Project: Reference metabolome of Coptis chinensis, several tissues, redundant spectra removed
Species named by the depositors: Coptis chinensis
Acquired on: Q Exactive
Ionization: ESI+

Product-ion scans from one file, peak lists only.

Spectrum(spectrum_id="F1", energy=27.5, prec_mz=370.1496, mz_values=np.array([370.1506, 208.0968, 193.0734]), intensity_values=np.array([6, 100, 20]))

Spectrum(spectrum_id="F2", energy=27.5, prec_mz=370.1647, mz_values=np.array([370.1656, 355.1046, 352.1180, 352.0791, 342.0968, 338.1028, 326.1026, 325.1065, 324.0861, 314.1003, 312.0855, 311.0792, 310.0750, 298.1072, 297.0736, 296.0924, 296.0550, 294.0768, 293.0798, 281.0683, 280.0967, 269.0803, 265.0854, 257.0678, 239.0941, 225.0782, 208.0681, 207.0653, 177.0541, 176.0420, 175.0383, 148.0756, 127.0400, 119.0494, 85.0290, 58.0661]), intensity_values=np.array([66, 13, 4, 16, 12, 10, 20, 27, 95, 5, 5, 10, 10, 9, 17, 9, 9, 9, 5, 13, 65, 9, 5, 4, 10, 4, 27, 16, 5, 23, 14, 4, 4, 10, 5, 100]))

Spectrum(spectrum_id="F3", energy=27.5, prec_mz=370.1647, mz_values=np.array([370.1656, 355.1046, 352.1180, 352.0791, 342.0968, 338.1028, 326.1026, 325.1065, 324.0861, 314.1003, 312.0855, 311.0792, 310.0750, 298.1072, 297.0736, 296.0924, 296.0550, 294.0768, 293.0798, 281.0683, 280.0967, 269.0803, 265.0854, 257.0678, 239.0941, 225.0782, 208.0681, 207.0653, 177.0541, 176.0420, 175.0383, 148.0756, 127.0400, 119.0494, 85.0290, 58.0661]), intensity_values=np.array([66, 13, 4, 16, 12, 10, 20, 27, 95, 5, 5, 10, 10, 9, 17, 9, 9, 9, 5, 13, 65, 9, 5, 4, 10, 4, 27, 16, 5, 23, 14, 4, 4, 10, 5, 100]))

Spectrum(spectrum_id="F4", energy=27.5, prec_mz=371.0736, mz_values=np.array([371.0741, 296.0556, 281.0923, 267.8968, 218.1556, 186.1441, 130.1224, 119.9207]), intensity_values=np.array([100, 22, 33, 4, 3, 3, 3, 3]))

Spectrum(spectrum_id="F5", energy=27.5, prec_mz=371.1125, mz_values=np.array([353.1029, 341.1400, 340.0931, 339.1233, 339.0859, 338.0958, 337.0904, 325.1059, 321.0753, 311.0927, 296.0675, 293.0804, 283.0962, 281.0812, 279.0656, 278.0572, 277.0860, 265.0854, 264.0770, 261.0759, 250.0625, 249.0900, 237.0911, 234.0674, 223.0741, 222.0676, 175.0755, 167.0703, 163.0390, 162.0675, 161.0598, 147.0441, 137.0598, 131.0495, 121.0283, 107.0495]), intensity_values=np.array([44, 10, 9, 43, 100, 11, 25, 20, 22, 51, 37, 43, 33, 21, 10, 26, 21, 52, 9, 23, 50, 10, 26, 23, 10, 30, 10, 72, 45, 58, 10, 28, 38, 11, 33, 25]))

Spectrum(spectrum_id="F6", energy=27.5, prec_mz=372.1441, mz_values=np.array([354.0987, 309.1134, 175.1482, 58.0661]), intensity_values=np.array([2, 2, 3, 100]))

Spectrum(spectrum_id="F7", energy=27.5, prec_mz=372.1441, mz_values=np.array([372.1468, 354.0966, 224.0552, 175.1484, 72.0817, 58.0661]), intensity_values=np.array([2, 3, 2, 2, 3, 100]))

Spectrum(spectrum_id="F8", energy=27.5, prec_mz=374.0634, mz_values=np.array([374.0634, 359.0420, 358.0339, 330.0360, 280.9811, 174.0556, 95.0860]), intensity_values=np.array([100, 2, 2, 2, 1, 2, 1]))

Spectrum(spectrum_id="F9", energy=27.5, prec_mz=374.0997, mz_values=np.array([374.0991, 359.1163, 330.1109, 99.8968, 67.0195]), intensity_values=np.array([100, 5, 5, 4, 3]))

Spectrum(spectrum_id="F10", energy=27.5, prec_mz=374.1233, mz_values=np.array([374.1247, 356.1707, 330.1353, 328.1769, 312.1229, 276.1455, 258.1334, 240.1220, 230.1389, 222.1120, 212.1284, 194.1177, 163.0397, 151.0756, 138.0555, 127.0395, 125.0472, 120.0448, 99.0446, 98.0972, 97.0292, 88.0401, 86.0972, 81.0342, 69.0706, 58.0661]), intensity_values=np.array([8, 14, 3, 2, 4, 3, 5, 4, 8, 4, 5, 8, 2, 4, 3, 3, 9, 4, 11, 2, 3, 2, 8, 3, 2, 100]))

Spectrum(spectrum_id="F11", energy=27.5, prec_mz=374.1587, mz_values=np.array([374.1561, 356.0760, 342.1314, 341.1625, 314.1018, 314.0657, 312.0861, 301.0585, 300.0863, 298.0708, 296.0555, 284.0917, 271.0959, 270.0765, 265.1863, 257.0682, 254.0827, 225.0780, 224.0699, 192.1024, 151.0748, 130.0653, 58.0660]), intensity_values=np.array([39, 70, 11, 40, 4, 100, 8, 2, 4, 3, 35, 8, 3, 32, 2, 4, 2, 2, 3, 15, 3, 2, 73]))

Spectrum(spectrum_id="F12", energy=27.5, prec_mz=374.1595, mz_values=np.array([374.1597, 359.1299, 329.1010, 301.1073, 299.0776, 281.0689, 269.0805, 253.0736, 209.0601, 172.0718, 58.0661]), intensity_values=np.array([100, 1, 1, 1, 1, 3, 2, 1, 1, 1, 33]))

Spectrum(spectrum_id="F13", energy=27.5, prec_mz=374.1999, mz_values=np.array([374.1995, 356.1901, 351.1840, 349.0759, 333.1732, 333.1362, 331.1581, 315.1628, 303.1285, 263.0957, 259.1232, 252.1021, 241.1114, 189.0055, 146.9964, 56.9658]), intensity_values=np.array([3, 6, 43, 3, 100, 11, 3, 50, 2, 6, 2, 2, 3, 2, 3, 7]))

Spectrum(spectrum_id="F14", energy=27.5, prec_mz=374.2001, mz_values=np.array([369.1941, 351.1837, 333.2049, 333.1729, 66.0935, 58.0659]), intensity_values=np.array([44, 100, 4, 51, 3, 4]))

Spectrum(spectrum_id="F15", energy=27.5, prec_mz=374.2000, mz_values=np.array([374.1978, 369.1942, 351.1843, 333.2054, 333.1728, 258.1856, 237.0810, 66.9332, 56.9655]), intensity_values=np.array([4, 48, 100, 4, 31, 2, 4, 2, 3]))

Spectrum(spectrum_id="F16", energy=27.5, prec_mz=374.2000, mz_values=np.array([374.1982, 356.1894, 351.1839, 333.1732, 333.1365, 331.1596, 315.1628, 263.0966, 252.1033, 241.1112, 56.9656]), intensity_values=np.array([3, 5, 52, 100, 11, 3, 51, 2, 2, 2, 5]))

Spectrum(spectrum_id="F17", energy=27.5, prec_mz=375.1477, mz_values=np.array([357.1084, 315.1059, 315.0716, 196.0687, 195.0653, 181.0899, 178.0580, 177.0546, 146.0318, 145.0497, 145.0285, 99.0444, 97.0290, 86.0323, 85.0291]), intensity_values=np.array([5, 11, 3, 43, 28, 2, 100, 69, 24, 5, 21, 4, 2, 6, 15]))

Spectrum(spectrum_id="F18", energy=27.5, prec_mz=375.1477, mz_values=np.array([357.1084, 315.1059, 315.0716, 196.0687, 195.0653, 181.0899, 178.0580, 177.0546, 146.0318, 145.0497, 145.0285, 99.0444, 97.0290, 86.0323, 85.0291]), intensity_values=np.array([5, 11, 3, 43, 28, 2, 100, 69, 24, 5, 21, 4, 2, 6, 15]))

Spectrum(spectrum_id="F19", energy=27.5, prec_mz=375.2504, mz_values=np.array([375.2505, 313.3304, 231.2868, 113.0714, 102.0915]), intensity_values=np.array([100, 7, 1, 1, 1]))

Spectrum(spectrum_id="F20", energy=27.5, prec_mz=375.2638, mz_values=np.array([261.2212, 243.2104, 189.8712, 187.1489, 175.1474, 173.1323, 163.1475, 161.1316, 159.1172, 149.1324, 147.8081, 147.1169, 145.1013, 137.1328, 135.1167, 133.1013, 131.0856, 123.1171, 121.1014, 119.0854, 117.0702, 115.0506, 109.1015, 107.0860, 105.0705, 95.0861, 93.0704, 91.0546, 87.0559, 83.0863, 81.0706, 80.0785, 79.0549, 69.0706, 67.0551, 55.0550]), intensity_values=np.array([84, 28, 4, 7, 5, 10, 9, 8, 8, 28, 4, 20, 34, 7, 33, 23, 20, 20, 48, 31, 9, 24, 35, 41, 11, 81, 55, 10, 30, 4, 100, 4, 26, 22, 61, 5]))

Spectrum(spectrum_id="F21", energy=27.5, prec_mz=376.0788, mz_values=np.array([376.0792, 346.1068, 201.8209, 148.1317, 137.0592, 56.9335]), intensity_values=np.array([100, 2, 1, 1, 2, 1]))

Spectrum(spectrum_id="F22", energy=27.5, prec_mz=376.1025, mz_values=np.array([376.1004, 358.0919, 343.0683, 331.0806, 330.0968, 316.1185, 316.0814, 314.1029, 303.0734, 301.0570, 300.0847, 299.0774, 298.0706, 272.0909, 257.0679, 227.0933, 226.0846, 179.0695, 148.0750, 147.0435, 137.0595, 127.0391, 86.0969, 85.0288, 72.0813, 70.0660, 58.0659]), intensity_values=np.array([100, 52, 2, 2, 2, 2, 78, 2, 2, 2, 5, 4, 22, 14, 15, 2, 4, 6, 5, 5, 2, 2, 2, 2, 2, 3, 2]))

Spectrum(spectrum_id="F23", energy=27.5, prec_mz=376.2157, mz_values=np.array([358.2068, 353.2001, 335.1895, 335.1510, 317.1780, 236.8773, 203.0223, 199.0310, 189.0059, 174.9903, 169.0161, 165.1277, 157.0163, 100.0845, 88.1126, 69.0707]), intensity_values=np.array([4, 34, 100, 34, 42, 2, 3, 2, 6, 4, 3, 3, 3, 2, 5, 3]))

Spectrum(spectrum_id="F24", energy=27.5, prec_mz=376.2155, mz_values=np.array([358.2043, 353.2000, 335.1895, 335.1509, 317.1789, 215.0207, 211.0270, 203.0215, 201.0045, 199.0269, 195.0315, 191.0371, 189.0058, 185.0111, 183.0313, 182.9950, 181.0159, 179.0366, 177.0209, 174.9901, 171.0314, 170.9950, 169.0160, 167.0371, 167.0002, 157.0161, 154.9998, 153.0208, 145.0159, 143.0002, 140.9845, 131.0004, 116.9850, 88.1127, 71.0864, 56.9657]), intensity_values=np.array([5, 39, 94, 100, 35, 5, 2, 5, 4, 2, 2, 8, 25, 7, 9, 2, 6, 8, 5, 17, 5, 5, 14, 2, 7, 7, 9, 5, 2, 6, 6, 9, 2, 5, 2, 2]))

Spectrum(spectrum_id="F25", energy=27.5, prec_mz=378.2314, mz_values=np.array([355.2162, 337.2053, 337.1668, 335.1527, 319.1944, 235.0981, 229.0370, 225.0411, 215.0211, 211.0262, 203.0216, 201.0061, 199.0271, 197.0110, 195.0684, 193.0525, 189.0058, 186.9899, 185.0107, 183.0315, 181.0521, 179.0363, 174.9900, 171.0316, 170.9939, 169.0154, 167.0368, 165.0212, 157.0160, 155.0000, 153.0210, 143.0002, 140.9846, 131.0004, 80.0503, 74.0972]), intensity_values=np.array([10, 41, 100, 5, 24, 2, 5, 2, 7, 2, 10, 5, 3, 2, 5, 3, 54, 3, 12, 8, 10, 2, 32, 10, 9, 11, 9, 5, 10, 5, 7, 9, 3, 8, 11, 2]))

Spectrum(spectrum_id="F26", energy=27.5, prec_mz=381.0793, mz_values=np.array([381.0796, 371.1234, 367.6768, 357.1239, 222.2841, 135.9354]), intensity_values=np.array([100, 2, 1, 2, 2, 1]))

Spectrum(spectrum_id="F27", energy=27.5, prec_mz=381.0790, mz_values=np.array([381.0792, 307.9970, 113.8761, 59.0647]), intensity_values=np.array([100, 1, 1, 1]))

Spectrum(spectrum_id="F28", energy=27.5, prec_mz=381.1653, mz_values=np.array([381.1661, 148.1124, 132.0448, 99.0446, 70.0660]), intensity_values=np.array([15, 3, 2, 9, 100]))

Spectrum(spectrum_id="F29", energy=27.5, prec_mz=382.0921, mz_values=np.array([382.0901, 364.0817, 352.0771, 350.0648, 349.0576, 346.0704, 337.0965, 331.0488, 321.0631, 320.0911, 320.0549, 318.0761, 306.0766, 305.0685, 303.0502, 292.0607, 264.0664, 263.0580, 190.0499, 175.0395, 172.0397, 165.0547, 153.0408]), intensity_values=np.array([88, 100, 2, 12, 12, 10, 3, 4, 9, 7, 16, 10, 4, 5, 6, 5, 4, 4, 62, 4, 5, 5, 2]))

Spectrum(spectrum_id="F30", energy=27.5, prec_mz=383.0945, mz_values=np.array([383.0950, 337.0886, 318.1047, 282.7595, 260.0317, 221.0451, 155.0166, 125.0241, 123.0109, 75.0107, 55.9733]), intensity_values=np.array([100, 1, 1, 1, 1, 1, 1, 1, 1, 1, 1]))

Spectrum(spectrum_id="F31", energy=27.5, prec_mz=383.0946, mz_values=np.array([383.0947, 355.0869, 337.0868, 294.0586, 289.0566, 235.0463, 221.0475, 185.0419, 170.1862, 117.0555, 99.0446, 83.8753]), intensity_values=np.array([100, 1, 4, 3, 1, 1, 1, 1, 1, 1, 6, 1]))

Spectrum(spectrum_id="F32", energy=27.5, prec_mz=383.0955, mz_values=np.array([383.0929, 365.0849, 353.0851, 350.0605, 349.0513, 347.0724, 339.1042, 332.0499, 322.0659, 321.0597, 319.0790, 304.0552, 294.0719, 293.0643, 292.0570, 291.0838, 191.0534, 190.0502, 166.0576, 165.0536]), intensity_values=np.array([49, 100, 7, 13, 7, 6, 4, 6, 5, 16, 10, 6, 4, 9, 2, 4, 19, 21, 4, 4]))

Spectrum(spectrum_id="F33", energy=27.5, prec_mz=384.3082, mz_values=np.array([384.3085, 326.2453, 274.3355, 229.8717, 197.1552, 182.2154, 146.0317]), intensity_values=np.array([100, 1, 1, 1, 1, 1, 1]))

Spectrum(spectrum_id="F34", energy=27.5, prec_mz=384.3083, mz_values=np.array([384.3084, 343.2213, 233.1543, 224.1484, 119.0863]), intensity_values=np.array([100, 1, 1, 1, 1]))

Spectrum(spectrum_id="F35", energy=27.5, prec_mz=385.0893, mz_values=np.array([385.0893, 367.1509, 349.1400, 332.0896, 301.1181, 238.9643, 225.1723, 176.1848, 120.0811, 108.0449, 87.0447, 70.0659]), intensity_values=np.array([100, 6, 5, 7, 8, 4, 6, 5, 6, 7, 6, 8]))

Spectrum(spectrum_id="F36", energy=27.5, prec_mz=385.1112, mz_values=np.array([385.1111, 194.0530, 193.0497, 164.0426, 163.0388, 135.0443]), intensity_values=np.array([20, 94, 100, 5, 6, 3]))

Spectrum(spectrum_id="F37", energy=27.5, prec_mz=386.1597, mz_values=np.array([386.1555, 356.1133, 354.1357, 339.1105, 324.0867, 312.1228, 311.1148, 308.0896, 300.0820, 297.1319, 297.0996, 282.1129, 279.0922]), intensity_values=np.array([100, 4, 2, 10, 18, 49, 5, 3, 2, 1, 26, 4, 2]))

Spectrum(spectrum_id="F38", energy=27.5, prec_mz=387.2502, mz_values=np.array([387.2502, 364.7498, 331.9786, 234.8290, 234.2878, 105.0701, 102.1296, 95.9250]), intensity_values=np.array([100, 3, 3, 3, 3, 10, 2, 2]))

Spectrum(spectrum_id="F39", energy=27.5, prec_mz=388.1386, mz_values=np.array([388.1349, 311.0920, 283.0964, 280.0720, 255.0655, 227.0708, 224.0827, 223.0758, 58.0661]), intensity_values=np.array([34, 7, 6, 4, 4, 2, 7, 2, 100]))

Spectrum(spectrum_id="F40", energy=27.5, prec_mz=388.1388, mz_values=np.array([388.1366, 311.0915, 283.0950, 255.0649, 227.0701, 224.0828, 223.0750, 58.0661]), intensity_values=np.array([37, 4, 4, 2, 2, 4, 3, 100]))
